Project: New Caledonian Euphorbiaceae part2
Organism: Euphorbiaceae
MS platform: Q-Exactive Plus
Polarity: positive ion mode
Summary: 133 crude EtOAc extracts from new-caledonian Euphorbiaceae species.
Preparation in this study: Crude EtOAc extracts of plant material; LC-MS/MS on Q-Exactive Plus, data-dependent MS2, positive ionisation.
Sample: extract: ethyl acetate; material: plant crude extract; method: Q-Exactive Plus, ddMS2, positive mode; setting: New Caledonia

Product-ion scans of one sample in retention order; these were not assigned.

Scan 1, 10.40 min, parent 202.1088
peak 68.0501 / 0.024, peak 79.0296 / 0.060, peak 93.0451 / 0.060, peak 95.0607 / 0.027, peak 102.0918 / 0.033, peak 119.0607 / 0.037, peak 120.0558 / 0.172, peak 121.0639 / 0.045, peak 134.0713 / 0.052, peak 161.0821 / 1.000, peak 162.0897 / 0.055, peak 175.0981 / 0.038, peak 179.0926 / 0.058, peak 202.1087 / 0.183

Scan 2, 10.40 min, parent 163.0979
peak 54.0345 / 0.764, peak 72.9376 / 0.065, peak 81.0452 / 0.637, peak 95.0607 / 0.125, peak 97.0764 / 0.055, peak 113.9638 / 0.224, peak 121.0639 / 0.069, peak 121.0763 / 0.055, peak 122.0714 / 0.875, peak 123.0802 / 0.067, peak 131.9744 / 0.048, peak 136.0869 / 0.492, peak 146.0710 / 0.050, peak 163.0976 / 1.000

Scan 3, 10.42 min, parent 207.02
peak 95.0605 / 0.043, peak 110.0715 / 0.029, peak 112.0868 / 0.029, peak 115.9642 / 1.000, peak 133.9745 / 0.216, peak 137.0822 / 0.147, peak 148.0867 / 0.046, peak 161.0818 / 0.034, peak 164.0928 / 0.026, peak 165.1136 / 0.047, peak 165.9906 / 0.032, peak 179.0925 / 0.035, peak 184.0013 / 0.030, peak 189.1133 / 0.030

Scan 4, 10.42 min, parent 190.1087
peak 66.0345 / 0.255, peak 67.0297 / 0.255, peak 80.0499 / 0.323, peak 107.0607 / 0.690, peak 108.0560 / 0.223, peak 111.0797 / 0.150, peak 122.0716 / 0.240, peak 147.0661 / 0.141, peak 148.0868 / 0.957, peak 149.0817 / 1.000, peak 150.0903 / 0.427, peak 163.0975 / 0.293, peak 173.0820 / 0.231, peak 190.1081 / 0.784

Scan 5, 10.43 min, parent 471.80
peak 55.0788 / 0.045, peak 59.0913 / 0.052, peak 62.9136 / 0.048, peak 63.9034 / 1.000, peak 87.0007 / 0.049, peak 107.0856 / 0.050, peak 154.1711 / 0.047, peak 190.2097 / 0.050, peak 306.0994 / 0.058

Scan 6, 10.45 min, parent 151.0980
peak 67.0297 / 0.102, peak 68.0500 / 0.098, peak 69.0453 / 0.093, peak 82.0656 / 0.046, peak 83.0608 / 0.078, peak 84.0561 / 0.069, peak 97.0764 / 0.041, peak 109.0764 / 0.146, peak 110.0715 / 0.491, peak 110.0831 / 0.063, peak 111.0793 / 0.847, peak 124.0870 / 0.154, peak 134.0712 / 0.114, peak 151.0976 / 1.000

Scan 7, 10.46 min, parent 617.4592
peak 93.0703 / 0.006, peak 106.8451 / 0.006, peak 107.0857 / 0.008, peak 114.1112 / 0.006, peak 617.4583 / 1.000

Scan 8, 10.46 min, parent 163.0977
peak 54.0346 / 0.793, peak 72.9377 / 0.061, peak 81.0452 / 0.587, peak 95.0608 / 0.133, peak 97.0765 / 0.047, peak 113.9639 / 0.247, peak 121.0641 / 0.068, peak 121.0762 / 0.069, peak 122.0714 / 0.883, peak 123.0802 / 0.064, peak 136.0869 / 0.479, peak 140.0819 / 0.057, peak 146.0712 / 0.049, peak 163.0977 / 1.000

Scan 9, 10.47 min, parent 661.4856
peak 54.9595 / 0.006, peak 122.0592 / 0.007, peak 128.9977 / 0.007, peak 172.2005 / 0.007, peak 271.9752 / 0.007, peak 379.9498 / 0.007, peak 661.4846 / 1.000

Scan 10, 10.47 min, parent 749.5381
peak 81.0707 / 0.010, peak 85.0767 / 0.009, peak 87.0923 / 0.017, peak 119.0859 / 0.009, peak 128.8383 / 0.008, peak 161.9775 / 0.009, peak 522.4363 / 0.009, peak 749.5315 / 1.000

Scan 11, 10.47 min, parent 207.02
peak 95.0607 / 0.036, peak 97.0764 / 0.021, peak 115.9642 / 1.000, peak 124.0868 / 0.023, peak 133.9746 / 0.183, peak 137.0821 / 0.168, peak 142.9750 / 0.021, peak 148.0870 / 0.030, peak 150.1029 / 0.022, peak 161.0823 / 0.025, peak 165.0772 / 0.032, peak 165.1133 / 0.034, peak 179.0927 / 0.031, peak 184.0018 / 0.031

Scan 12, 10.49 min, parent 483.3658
peak 69.0705 / 0.085, peak 71.0862 / 0.019, peak 79.0549 / 0.018, peak 81.0704 / 0.136, peak 89.0602 / 0.040, peak 93.0702 / 0.037, peak 95.0859 / 0.063, peak 105.0702 / 0.037, peak 107.0859 / 0.054, peak 109.1016 / 0.049, peak 135.1167 / 0.040, peak 439.8440 / 0.045, peak 440.8446 / 0.017, peak 483.3651 / 1.000
